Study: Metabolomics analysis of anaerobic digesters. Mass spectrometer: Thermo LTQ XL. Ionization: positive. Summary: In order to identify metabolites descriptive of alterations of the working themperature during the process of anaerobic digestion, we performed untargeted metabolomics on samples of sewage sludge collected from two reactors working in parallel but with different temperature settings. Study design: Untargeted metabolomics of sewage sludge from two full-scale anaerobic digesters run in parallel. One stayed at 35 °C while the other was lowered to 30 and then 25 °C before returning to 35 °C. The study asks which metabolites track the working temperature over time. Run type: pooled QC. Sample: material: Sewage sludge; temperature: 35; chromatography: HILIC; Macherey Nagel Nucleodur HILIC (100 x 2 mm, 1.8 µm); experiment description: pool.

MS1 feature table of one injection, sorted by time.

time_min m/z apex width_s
15.03 219.020 2.0e4 3
15.03 114.091 1.7e4 4
15.03 512.930 1.4e4 15
15.03 218.037 1.2e4 9
15.03 163.132 9.7e3 18
15.03 375.250 8.9e3 7
15.03 181.981 8.7e3 13
15.04 136.940 7.7e4 15
15.04 288.117 1.5e4 7
15.04 143.994 1.2e4 43
15.04 199.941 1.2e4 48
15.06 124.086 1.8e4 39
15.06 222.026 1.0e4 15
15.06 302.305 8.4e3 11
15.07 123.091 3.8e5 14
15.07 98.975 5.3e4 8
15.07 202.019 1.9e4 13
15.07 193.143 1.0e4 20
15.09 200.027 5.0e4 30
15.09 262.981 2.8e4 13
15.09 168.122 1.1e4 12
15.09 199.180 1.1e4 5
15.10 286.119 3.1e4 9
15.10 61.047 1.1e4 20
15.12 268.103 1.8e4 27
15.15 164.106 7.4e4 6
15.15 255.989 2.1e4 29
15.15 201.020 1.3e4 19
15.15 219.013 9.2e3 14
15.16 158.012 3.5e5 14
15.16 256.938 2.1e4 9
15.16 83.060 8.3e3 12
15.18 200.014 1.5e4 4
15.18 455.347 1.2e4 7
15.18 228.493 8.8e3 7
15.19 200.032 1.7e4 25
15.19 138.938 1.2e4 20
15.19 166.115 1.2e4 16
15.21 208.557 1.4e4 23
15.21 260.957 9.6e3 12
15.21 355.944 8.2e3 7
15.22 166.114 2.2e4 104
15.22 158.981 1.5e4 23
15.22 239.105 1.4e4 35
15.22 507.329 1.3e4 12
15.22 436.944 1.0e4 19
15.22 194.619 1.0e4 29
15.22 288.117 7.9e3 4
15.24 102.033 1.6e4 21
15.24 158.987 1.6e4 7
15.24 180.987 1.0e4 8
15.25 98.975 4.1e4 12
15.25 151.096 1.9e4 35
15.25 370.295 1.1e4 20
15.25 185.974 9.7e3 9
15.27 146.093 2.7e4 7
15.27 158.986 2.6e4 11
15.27 77.071 2.4e4 87
15.27 243.287 1.0e4 20
15.27 200.033 1.0e4 13
15.28 60.063 2.7e4 49
15.28 286.120 2.0e4 5
15.28 104.107 1.4e4 27
15.28 218.149 1.3e4 16
15.28 157.997 1.0e4 37
15.30 166.114 2.0e4 4
15.30 192.052 1.9e4 15
15.30 90.525 1.9e4 25
15.30 164.140 1.7e4 34
15.30 309.098 1.4e4 39
15.30 158.000 1.1e4 19
15.30 117.113 1.1e4 48
15.31 123.091 3.8e5 7
15.31 200.028 3.4e4 11
15.31 59.061 1.8e4 9
15.31 139.992 1.1e4 26
15.31 301.984 1.1e4 14
15.31 107.031 9.7e3 8
15.34 167.963 2.4e4 22
15.34 168.122 1.1e4 7
15.35 81.987 4.7e4 44
15.35 415.957 8.9e3 6
15.37 74.096 1.8e5 97
15.37 101.070 4.5e4 96
15.37 200.018 3.4e4 8
15.37 344.167 2.8e4 22
15.37 199.982 1.1e4 18
15.37 228.002 1.0e4 5
15.38 105.042 2.3e4 11
15.38 242.087 2.2e4 15
15.38 200.996 1.4e4 37
15.38 288.117 1.2e4 20
15.38 157.998 8.7e3 8
15.38 166.967 7.9e3 4
15.40 98.975 3.7e4 4
15.40 218.996 3.1e4 5
15.40 139.990 1.2e4 50
15.40 96.921 1.1e4 21
15.40 164.124 1.0e4 8
15.40 305.156 8.8e3 11
15.43 198.950 2.1e4 36
15.43 192.544 1.0e4 5
15.43 207.159 9.6e3 15
15.44 164.107 8.5e4 7
15.44 59.059 2.4e4 5
15.44 222.026 8.8e3 11
15.44 197.960 8.2e3 6
15.46 192.052 1.1e4 15
15.46 259.060 8.3e3 7
15.47 158.012 2.5e5 9
15.47 287.116 9.6e4 44
15.47 183.047 2.8e4 13
15.47 419.278 1.6e4 6
15.47 114.091 1.5e4 5
15.47 59.062 8.2e3 6
15.47 365.970 8.0e3 8
15.49 138.938 2.0e4 16
15.49 256.948 1.6e4 20
15.49 411.321 1.2e4 11
15.50 256.951 1.8e4 18
15.50 356.472 1.4e4 12
15.50 302.305 1.2e4 18
15.50 200.009 1.1e4 26
15.50 496.956 8.9e3 7
15.52 201.020 1.1e4 25
15.52 143.994 1.0e4 36
15.52 69.044 8.3e3 9
15.53 98.975 4.6e4 10
15.53 146.093 2.7e4 10
15.53 326.067 2.0e4 20
15.53 317.989 1.7e4 27
15.55 208.990 2.9e4 26
15.55 303.067 9.1e3 19
15.56 98.975 2.2e4 10
15.56 158.984 2.1e4 12
15.56 118.086 2.0e4 10
15.56 326.067 1.5e4 39
15.56 199.005 1.2e4 15
15.56 204.945 9.3e3 15
15.58 325.072 2.3e4 16
15.58 100.112 1.3e4 5
15.59 200.031 1.2e4 28
15.59 185.974 1.2e4 5
15.59 59.073 8.0e3 79
15.61 158.012 2.5e5 52
15.61 199.941 8.8e3 20
15.61 109.076 8.3e3 6
15.61 155.154 7.9e3 8
15.62 130.159 2.4e5 108
15.62 193.142 1.0e4 32
15.64 294.929 3.2e4 26
15.64 118.086 3.1e4 57
15.64 200.028 2.5e4 7
15.64 256.939 2.1e4 26
15.64 225.003 1.7e4 16
15.64 200.033 1.4e4 16
15.64 280.930 9.4e3 9
15.64 141.113 9.3e3 8
15.64 228.493 8.6e3 8
15.64 90.525 7.9e3 4
15.65 104.992 2.0e4 11
15.66 104.992 3.4e4 12
15.66 146.095 1.5e4 11
15.66 289.113 1.2e4 6
15.66 83.060 9.3e3 28
15.66 305.157 8.1e3 9
15.68 164.101 1.5e4 13
15.68 391.284 1.5e4 12
15.68 112.896 1.1e4 8
15.69 223.989 1.1e4 7
15.71 164.106 5.6e4 7
15.71 166.114 2.0e4 20
15.71 207.159 1.2e4 7
15.71 306.264 1.1e4 10
15.71 572.942 9.9e3 10
15.71 502.373 9.5e3 8
15.72 200.042 1.4e4 23
15.72 267.172 7.8e3 4
15.74 200.031 1.1e4 9
15.75 455.348 8.3e3 4
15.77 286.108 1.1e4 7
15.77 168.122 1.0e4 23
15.77 201.020 8.0e3 5
15.77 98.965 7.8e3 11
15.78 200.019 3.8e4 7
15.78 90.525 1.3e4 25
15.78 182.992 1.1e4 7
15.78 163.132 1.1e4 13
15.80 325.072 1.6e4 4
15.80 139.991 1.3e4 23
15.80 257.968 1.0e4 11
15.80 305.087 9.6e3 9
15.81 81.520 1.8e4 6
15.81 117.113 1.3e4 16
15.81 164.124 1.0e4 6
15.83 279.159 2.6e4 57
15.83 358.368 9.1e3 7
15.83 200.105 7.8e3 23
15.84 185.021 8.7e3 16
15.86 191.022 1.2e4 18
15.86 82.026 1.1e4 9
15.86 320.978 9.7e3 15
15.86 205.998 7.8e3 7
15.87 104.107 1.7e4 12
15.87 124.087 1.5e4 8
15.89 199.180 1.4e4 38
15.89 96.921 1.4e4 41
15.89 288.117 1.3e4 14
15.89 141.965 1.1e4 12
15.90 158.996 3.8e5 15
15.90 105.042 2.6e4 28
15.90 268.103 1.5e4 29
15.90 164.120 1.4e4 13
15.90 280.931 9.5e3 4
15.92 87.091 4.6e4 10
15.92 309.098 9.7e3 11
15.93 200.019 3.2e4 16
15.93 213.934 1.2e4 59
15.93 167.110 9.2e3 14
15.95 217.104 1.0e4 14
15.95 356.472 1.0e4 15
15.95 455.347 9.8e3 16
15.96 136.940 1.2e5 116
15.96 287.116 1.0e5 24
15.96 81.987 5.1e4 63
15.96 268.097 2.2e4 11
15.96 112.895 1.8e4 20
15.96 198.950 1.4e4 51
15.96 507.328 1.3e4 7
15.96 98.974 1.1e4 12
15.96 130.058 1.0e4 22
15.96 305.156 9.9e3 8
15.96 177.007 9.7e3 12
15.96 164.097 8.9e3 8
15.98 165.109 2.7e5 23
15.98 164.106 5.8e4 7
15.98 325.072 2.1e4 17
15.98 139.991 1.0e4 11
15.98 82.026 9.6e3 13
15.98 502.373 9.0e3 25
15.98 164.123 8.9e3 8
15.99 98.965 1.0e4 13
15.99 77.004 8.2e3 12
16.01 325.953 1.3e4 23
16.01 197.960 8.6e3 7
16.01 256.954 8.5e3 18
16.08 60.057 1.1e4 8
16.08 163.132 8.5e3 8
16.08 297.957 8.4e3 10
16.09 164.107 8.0e4 12
16.09 114.091 1.7e4 20
16.09 99.091 9.0e3 6
16.09 280.930 8.1e3 11
16.11 165.109 2.2e5 21
16.11 220.919 8.2e3 9
16.12 158.996 3.7e5 4
16.14 199.005 1.5e4 28
16.14 158.153 1.1e4 6
16.14 358.368 7.9e3 7
16.15 242.284 5.8e4 338
16.15 158.985 2.1e4 4
16.15 435.250 1.9e4 12
16.15 474.975 1.3e4 21
16.17 204.944 9.7e3 19
16.17 185.021 9.1e3 12
16.18 200.032 1.3e4 8
16.18 146.099 1.1e4 16
16.20 287.116 8.9e4 13
16.20 200.042 1.1e4 9
16.21 157.975 1.0e4 10
16.23 98.975 2.8e4 8
16.23 104.992 2.7e4 17
16.24 163.968 1.8e5 39
16.24 87.091 1.5e5 37
16.24 370.295 1.6e4 10
16.24 112.896 1.1e4 19
16.24 222.026 7.8e3 9
16.26 200.019 3.6e4 10
16.26 150.094 1.8e4 8
16.26 286.107 1.6e4 4
16.26 391.224 1.1e4 9
16.26 177.007 9.8e3 13
16.26 59.054 8.1e3 6
16.27 165.116 1.2e4 9
16.27 325.953 1.1e4 7
16.29 74.096 1.6e5 52
16.29 101.071 5.9e4 32
16.29 184.946 1.1e4 8
16.29 164.971 8.9e3 7
16.29 302.305 8.9e3 5
16.29 191.022 8.1e3 11
16.30 158.996 2.4e5 9
16.30 181.978 4.4e4 124
16.30 256.946 1.3e4 33
16.30 167.110 1.1e4 11
16.33 202.027 1.4e4 20
16.33 507.328 1.2e4 11
16.36 286.119 2.9e4 5
16.36 223.989 2.0e4 12
16.36 207.159 1.3e4 17
16.38 104.992 2.4e4 19
16.38 458.347 2.0e4 19
16.38 286.108 1.3e4 11
16.39 200.014 1.1e4 9
16.41 164.118 1.6e4 9
16.41 204.944 1.5e4 24
16.41 326.065 1.3e4 7
16.41 223.010 8.0e3 16
16.42 325.072 2.0e4 14
16.42 219.036 1.4e4 28
16.42 168.122 1.2e4 60
16.42 164.121 1.1e4 11
16.42 60.057 1.1e4 25
16.44 196.952 2.2e5 62
16.44 176.139 2.2e4 20
16.44 220.918 1.2e4 29
16.45 158.986 1.7e4 25
16.45 200.042 1.2e4 10
16.45 143.994 8.1e3 11
16.47 74.096 1.8e5 22
16.48 326.067 1.6e4 43
16.48 201.002 9.2e3 12
16.48 83.060 8.2e3 29
16.50 158.996 2.3e5 9
16.50 182.991 2.6e4 33
16.50 268.097 2.3e4 4
16.50 205.998 1.6e4 32
16.50 166.115 1.3e4 19
16.50 455.347 1.2e4 53
16.50 213.934 1.2e4 13
16.50 206.941 9.3e3 17
16.51 117.113 1.2e4 26
16.52 65.019 1.2e4 35
16.54 81.987 3.8e4 15
16.54 193.143 9.3e3 20
16.54 109.076 9.2e3 12
16.54 59.047 8.9e3 21
16.54 164.095 8.7e3 12
16.54 358.368 8.4e3 7
16.55 59.059 3.6e4 4
16.55 60.045 1.5e4 4
16.58 146.094 1.9e4 15
16.58 105.042 1.2e4 11
16.58 139.989 1.1e4 15
16.60 163.968 2.4e5 18
16.60 165.109 2.3e5 11
16.60 202.019 1.4e4 28
16.60 273.167 9.9e3 12
16.60 411.321 9.6e3 6
16.60 99.091 9.6e3 18
16.61 287.116 9.1e4 25
16.61 321.957 2.7e4 46
16.61 325.072 1.8e4 29
16.63 184.990 1.9e4 43
16.63 104.107 1.3e4 36
16.63 267.172 1.0e4 33
16.64 317.989 1.1e4 10
16.66 81.987 3.7e4 38
16.66 104.992 2.1e4 18
16.66 90.525 1.1e4 34
16.66 330.336 8.1e3 5
16.67 165.965 1.2e5 154
16.67 200.996 1.2e4 26
16.67 420.280 7.8e3 10
16.69 165.109 2.3e5 4
16.69 131.162 1.7e4 21
16.69 237.944 9.4e3 24
16.69 141.965 9.0e3 11
16.69 200.013 8.9e3 10
16.70 218.033 2.4e5 21
16.70 158.153 8.5e3 14
16.70 212.086 8.2e3 19
16.72 206.991 9.2e4 150
16.72 96.921 1.2e4 39
16.73 287.116 7.5e4 5
16.73 114.091 1.7e4 11
16.73 98.975 1.6e4 9
16.73 112.896 1.3e4 13
16.73 165.050 1.0e4 29
16.73 164.123 8.8e3 5
16.75 183.975 2.6e4 74
16.75 124.095 1.6e4 5
16.75 158.984 1.6e4 13
16.75 268.103 1.2e4 13
16.75 302.922 8.9e3 10
16.75 100.112 8.4e3 5
16.75 177.007 7.7e3 6
16.76 185.974 1.7e4 90
16.78 98.975 2.3e4 13
16.78 164.140 1.1e4 13
16.79 164.104 2.8e4 17
16.79 143.994 1.0e4 9
16.79 213.934 9.5e3 36
16.79 261.130 9.4e3 12
16.81 223.005 5.5e4 100
16.81 180.994 4.2e4 83
16.81 166.966 1.6e4 18
16.82 167.963 7.3e4 98
16.82 164.106 6.3e4 9
16.82 326.066 1.3e4 27
